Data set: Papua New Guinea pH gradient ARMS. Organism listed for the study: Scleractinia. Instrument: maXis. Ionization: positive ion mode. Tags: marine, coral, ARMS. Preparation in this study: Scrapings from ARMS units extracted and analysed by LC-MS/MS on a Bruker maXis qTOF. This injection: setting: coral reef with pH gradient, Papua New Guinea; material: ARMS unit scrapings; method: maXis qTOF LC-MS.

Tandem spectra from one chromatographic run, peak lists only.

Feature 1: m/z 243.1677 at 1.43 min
s 25-100%: 197.1640, 243.1673
m 5-25%: 95.0891, 109.1025, 110.0608, 114.9579, 116.1080, 129.0310, 129.1079, 138.8856, 143.1203, 152.1055, 152.8933, 158.9216, 178.0189, 182.9006, 198.1128, 198.1649, 198.2028, 199.1731, 210.8986, 219.0511
w 0-5%: 170.1108, 191.8850

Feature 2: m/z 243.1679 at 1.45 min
s 25-100%: 197.1631, 243.1696
m 5-25%: 98.0971, 116.1096, 128.1099, 144.1075, 145.9483, 152.1060, 154.0743, 157.0704, 182.9060, 184.9248, 198.1643, 203.9168
w 0-5%: 95.0890, 97.1003, 98.0636, 110.1359, 126.0932, 127.1211, 130.9688, 138.9184, 143.1155, 153.1173, 163.0348, 170.1160, 172.1101, 174.0319, 178.9575, 197.2243, 197.8780, 198.2473, 198.9063, 201.9181, 215.0285, 216.9648

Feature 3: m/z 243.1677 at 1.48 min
s 25-100%: 197.1640
m 5-25%: 98.0970, 116.1077, 152.1063, 198.1680, 243.1700
w 0-5%: 91.0592, 93.0775, 98.0576, 107.0870, 109.1023, 111.0671, 114.0930, 114.9534, 124.9648, 127.1299, 129.0172, 129.0511, 143.1201, 147.9965, 152.0502, 154.1185, 155.1227, 167.0022, 170.1131, 179.0078, 182.9138, 182.9380, 192.0336, 192.8839, 198.1153, 199.0267, 199.8727, 201.0929, 212.8798, 220.9400

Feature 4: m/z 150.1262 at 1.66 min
s 25-100%: 120.0798, 134.0956, 135.1030
m 5-25%: 107.0746, 121.0851, 128.9245, 136.1059, 150.1248
w 0-5%: 135.1788

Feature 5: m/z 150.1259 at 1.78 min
s 25-100%: 134.0968, 135.1030
m 5-25%: 90.9794, 94.0670, 116.9721, 120.0817, 121.0843, 133.0860, 136.1033, 150.1243
w 0-5%: 136.9152

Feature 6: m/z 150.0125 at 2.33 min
s 25-100%: 135.1040
m 5-25%: 94.0632, 104.0019, 105.0090, 116.9312, 120.0835, 122.0983, 134.0908, 136.1102, 138.0868, 150.0105

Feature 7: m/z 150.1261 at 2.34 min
s 25-100%: 116.9313, 120.0809, 134.0946, 135.1035, 136.1036
m 5-25%: 87.0777, 97.9965, 103.0563, 114.9129, 116.0356, 118.0639, 122.1026, 134.9380, 143.9427, 150.1274

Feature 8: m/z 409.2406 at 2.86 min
s 25-100%: 126.0544, 169.1302, 197.1268, 213.1234, 310.1700
m 5-25%: 97.0670, 98.0637, 116.0704, 123.1165, 127.0561, 139.0686, 139.1250, 141.1392, 167.1165, 168.0742, 195.1119, 206.9090, 213.0486, 214.1233, 222.9387, 238.9139, 247.0509, 250.9482, 265.1479, 297.8921, 310.2426, 311.1833, 313.1871, 316.8502, 324.9500, 338.1401, 339.2169, 339.9137, 351.1001, 359.2503, 377.6623

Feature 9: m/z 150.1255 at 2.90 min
s 25-100%: 134.0958, 135.1042
m 5-25%: 94.0693, 105.0583, 108.0907, 118.0643, 120.0809, 124.0770, 134.9436, 136.1086, 150.1264
w 0-5%: 103.0526, 106.0069, 107.0732, 119.0676, 123.0086, 136.1554

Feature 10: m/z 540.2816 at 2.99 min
s 25-100%: 169.1324, 197.1276, 247.1102, 344.1641, 441.2162
m 5-25%: 98.0580, 126.0562, 170.1409, 195.1100, 198.1287, 248.1157, 249.1116, 294.1868, 345.1681, 346.1621, 352.9709, 442.2239, 443.2238
w 0-5%: 104.0542, 110.0733, 142.1387, 150.0619, 167.1143, 284.0221, 291.8602, 310.1760, 327.1746, 345.2184, 347.1805, 350.0716, 352.1674, 391.2311, 445.0512, 452.8439, 457.3358, 464.2523

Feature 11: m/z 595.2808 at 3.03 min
s 25-100%: 120.0670, 203.1032, 221.1121, 426.6997, 485.2297, 523.0355, 577.2760
m 5-25%: 159.0694, 175.9535, 183.1212, 204.1070, 219.1363, 244.1188, 245.1273, 302.1732, 316.1451, 325.6962, 330.1724, 362.1639, 395.2823, 418.1295, 427.1898, 435.7022, 471.2460, 474.2187, 483.2368, 486.2314, 510.2115, 513.2504, 522.7534, 527.7524, 535.7624, 536.7536, 578.2780, 583.2106, 586.2725

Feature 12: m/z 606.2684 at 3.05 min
s 25-100%: 606.2765
m 5-25%: 116.0763, 129.1053, 130.1045, 200.0921, 242.1635, 245.1333, 313.1265, 360.1703, 360.8997, 382.1883, 389.1962, 393.6653, 405.1999, 412.6856, 419.0168, 441.3128, 449.7267, 450.2166, 456.2499, 472.7286, 485.2333, 496.2108, 512.3891, 514.0753, 524.2100, 537.7244, 542.7479, 547.8694, 555.2476, 556.2723, 558.2267, 564.7629, 583.3109, 597.8000, 604.3240

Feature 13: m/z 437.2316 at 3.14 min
s 25-100%: 110.0721, 120.0844, 129.1032, 156.0766, 226.1162
m 5-25%: 102.0588, 111.0925, 124.0793, 126.0570, 131.0075, 155.0863, 159.1048, 171.1090, 173.1221, 175.1074, 189.0724, 217.0785, 222.1727, 222.9387, 251.1058, 253.1314, 258.1513, 258.9110, 265.1317, 276.8698, 281.0982, 284.0690, 288.1186, 301.0848, 305.8483, 325.1581, 344.2386, 353.1690, 392.9400, 399.1224, 409.1283

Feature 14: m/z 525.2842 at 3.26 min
s 25-100%: 525.2902
m 5-25%: 120.0834, 129.1016, 155.0860, 162.0754, 189.1267, 202.0535, 213.1179, 215.1419, 217.1462, 280.1508, 293.0068, 305.9034, 320.1526, 323.1509, 330.0528, 342.9800, 349.1740, 353.1534, 355.0746, 357.4148, 373.8922, 378.7916, 382.0640, 403.7671, 411.3970, 413.2803, 417.1572, 418.1618, 434.8481, 435.1512, 449.1321, 470.2698, 481.3353, 505.2201, 519.8494

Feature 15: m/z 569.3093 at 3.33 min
s 25-100%: 569.3147
m 5-25%: 102.0547, 107.9663, 129.1012, 131.1077, 184.1137, 184.1380, 185.0899, 199.1044, 212.1315, 213.1037, 217.0789, 217.1171, 228.0819, 253.0679, 281.1281, 312.1558, 322.1432, 324.1610, 330.1545, 343.1685, 355.1951, 371.1271, 379.2067, 382.1656, 383.7079, 386.1835, 407.1700, 431.9030, 433.8367, 436.2485, 475.2468, 505.7487, 511.1563, 565.7245, 566.2548

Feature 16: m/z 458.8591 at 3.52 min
s 25-100%: 120.0794, 129.1016, 166.0827, 240.1268, 315.1229, 410.6772, 444.1562, 454.6705
m 5-25%: 115.0835, 121.0861, 135.0558, 200.1259, 222.1188, 238.1080, 306.1157, 318.6835, 323.1651, 324.9148, 361.1371, 362.4212, 370.4140, 381.8265, 387.8232, 388.6645, 393.6653, 395.2187, 409.6629, 410.5052, 411.1769, 412.1884, 420.1133, 439.1915, 452.8766, 455.1737, 456.1989, 458.8628

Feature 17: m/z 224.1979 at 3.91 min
s 25-100%: 224.1982
m 5-25%: 101.9528, 116.9744, 142.9779, 145.0480, 208.2013, 210.1835, 215.1958, 222.1854, 222.2318
w 0-5%: 96.0852, 97.9946, 99.9725, 120.9465, 120.9969, 131.0849, 152.9547, 153.9532, 160.9904, 165.0253, 166.1545, 166.9947, 168.1798, 173.1507, 180.9463, 199.9629, 201.1834, 205.0522, 209.1592, 209.2171, 211.1991, 220.2042, 222.1517

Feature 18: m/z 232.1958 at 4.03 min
s 25-100%: 209.1937, 210.1854
m 5-25%: 50.9957, 100.9898, 119.0019, 123.1029, 126.1310, 128.9855, 134.8666, 139.0307, 147.0006, 151.0896, 152.1433, 158.9588, 160.9927, 170.9499, 171.0305, 172.1071, 175.0069, 175.0332, 177.1115, 184.1026, 184.9596, 196.1647, 208.2120, 208.9402, 211.1872, 212.1862, 214.9550, 218.9240, 220.2068, 222.2018, 222.2315, 223.1895, 224.1952, 230.1994

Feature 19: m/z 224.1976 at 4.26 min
s 25-100%: 101.9513, 224.2000
m 5-25%: 84.9589, 110.0982, 119.1193, 119.9614, 123.1185, 126.1244, 130.0251, 134.9338, 134.9985, 135.0795, 139.1341, 141.9962, 143.9546, 145.1366, 154.1413, 159.9567, 161.1494, 177.9735, 180.1707, 199.0183, 201.1818, 206.1192, 208.2018, 209.1963, 210.1977, 215.1799, 216.1825, 222.1822

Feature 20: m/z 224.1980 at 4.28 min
s 25-100%: 210.1840, 224.2006
m 5-25%: 96.0558, 100.9938, 101.9491, 101.9742, 109.1002, 116.0055, 117.0001, 117.0992, 121.0274, 125.0204, 135.1141, 136.0456, 137.9674, 139.1364, 142.9772, 147.1165, 154.9076, 166.1571, 166.9456, 178.8879, 196.1675, 198.9677, 206.1849, 208.1413, 208.2024, 208.9921, 209.2050, 215.1968, 220.2098, 222.1822, 222.2137

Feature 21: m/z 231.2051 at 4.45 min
s 25-100%: 231.2080
m 5-25%: 99.9905, 103.9614, 115.0474, 117.9385, 127.0380, 128.0742, 128.9902, 142.9679, 158.9541, 161.1016, 163.0322, 166.9741, 175.9114, 177.1039, 188.9108, 196.9351, 197.0636, 199.1533, 208.1904, 208.2134, 209.1995, 210.1880, 212.9497, 215.0546, 217.1582, 217.1960, 218.1653, 220.2012, 221.2124, 222.2229, 223.2179, 224.2122, 225.0384, 226.2102

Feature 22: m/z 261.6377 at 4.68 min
s 25-100%: 91.0547, 96.0910, 108.0882, 123.1075, 125.1028, 131.9933, 158.0720, 159.0443, 159.1146, 170.0457, 197.9641, 201.0873, 204.1070, 211.1441, 213.1296, 216.1474, 222.1398, 225.1069, 226.1143, 231.1397, 241.0161, 243.7209, 244.1281, 244.8190

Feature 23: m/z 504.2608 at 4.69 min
s 25-100%: 504.2628
m 5-25%: 107.9703, 119.0889, 159.1196, 179.9650, 193.9940, 221.1235, 224.8980, 231.8998, 235.1539, 316.2477, 316.8461, 326.8933, 333.1771, 340.2692, 379.2258, 410.7960, 440.2603, 442.2587, 442.7736, 460.2739, 469.2564, 472.2964, 486.2076, 486.2509, 486.9539, 487.2582, 488.2737, 500.7926, 502.4540
w 0-5%: 343.2198, 487.2086, 488.7781, 502.2723

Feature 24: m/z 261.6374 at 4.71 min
s 25-100%: 101.9500, 105.0721, 119.9613, 128.9855, 177.0506, 178.9983, 190.0721, 196.9096, 208.9114, 212.1021, 212.9493, 214.9317, 224.1283, 226.1260, 245.0460, 247.1597, 253.1022
m 5-25%: 198.0367

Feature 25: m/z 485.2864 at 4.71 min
s 25-100%: 134.0336, 170.0767, 187.1530, 197.8799, 216.9261, 221.0700, 227.1717, 262.8965, 263.0837, 278.9162, 282.8955, 282.9424, 286.9199, 302.8582, 319.2451, 350.9127, 363.2210, 369.3380, 375.2324, 380.9559, 407.1853, 412.2733, 412.3043, 413.2858, 423.2315, 423.9729, 425.1252, 430.2865, 431.2917, 432.2993, 434.2090, 449.3133, 459.2859, 465.1907, 477.2872, 483.2538

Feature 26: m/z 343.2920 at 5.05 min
s 25-100%: 240.2303, 241.2352
m 5-25%: 109.0959, 114.0865, 123.1161, 129.0532, 133.0997, 135.0399, 139.0729, 143.0770, 144.9303, 158.0492, 164.0753, 165.1605, 183.1687, 184.0215, 184.1770, 188.9200, 193.0717, 200.9205, 202.0646, 202.9539, 239.8739, 240.9910, 245.9128, 270.9469, 285.9464, 290.0126, 295.1906, 299.1738

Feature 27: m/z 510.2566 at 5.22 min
s 25-100%: 104.1086, 184.0723, 273.9536, 508.2812
m 5-25%: 125.0055, 155.0864, 166.0882, 169.0431, 181.1527, 185.0982, 186.8977, 217.0646, 220.9404, 221.1328, 232.8862, 278.9934, 279.0931, 281.9297, 295.1437, 307.1585, 309.0309, 316.8715, 328.1906, 329.1431, 330.8169, 335.1896, 353.9175, 386.4225, 389.2012, 399.1941, 407.0539, 432.9008, 458.6647, 492.2604, 494.2015, 510.2560

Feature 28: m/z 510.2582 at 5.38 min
s 25-100%: 184.0695
m 5-25%: 107.9666, 116.1041, 124.9981, 158.9714, 181.0772, 182.0641, 183.7868, 185.0732, 186.0818, 204.0585, 222.0832, 236.9976, 279.1988, 282.0159, 283.1165, 285.8048, 290.1348, 290.9252, 303.0107, 320.6833, 327.9265, 390.2767, 402.8716, 403.8869, 408.2060, 410.2029, 413.3651, 424.7888, 434.9559, 436.8631, 443.0496, 447.2738, 492.3370, 495.2360, 508.2215

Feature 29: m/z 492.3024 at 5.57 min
s 25-100%: 184.0733
m 5-25%: 104.1081, 107.9659, 137.0996, 163.9358, 165.9088, 180.9252, 185.0731, 196.1012, 204.8987, 230.0583, 239.2341, 240.0999, 256.9009, 263.1750, 264.9116, 282.9099, 293.0414, 295.0926, 309.1921, 324.8893, 361.2904, 364.3002, 373.2509, 377.2990, 381.2058, 382.2596, 386.8962, 424.8435, 428.0657, 433.1495, 433.2199, 474.3166, 475.3039, 489.3558, 490.7789

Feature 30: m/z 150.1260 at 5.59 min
s 25-100%: 120.0807, 134.0960, 135.1034
m 5-25%: 117.0679, 121.0827, 136.1053, 148.1093, 150.1260
w 0-5%: 80.9909, 91.0534, 94.0712, 103.0521, 106.0660, 107.0741, 109.9979, 118.0751, 120.1553, 122.0959, 133.0814, 135.0446, 137.0968
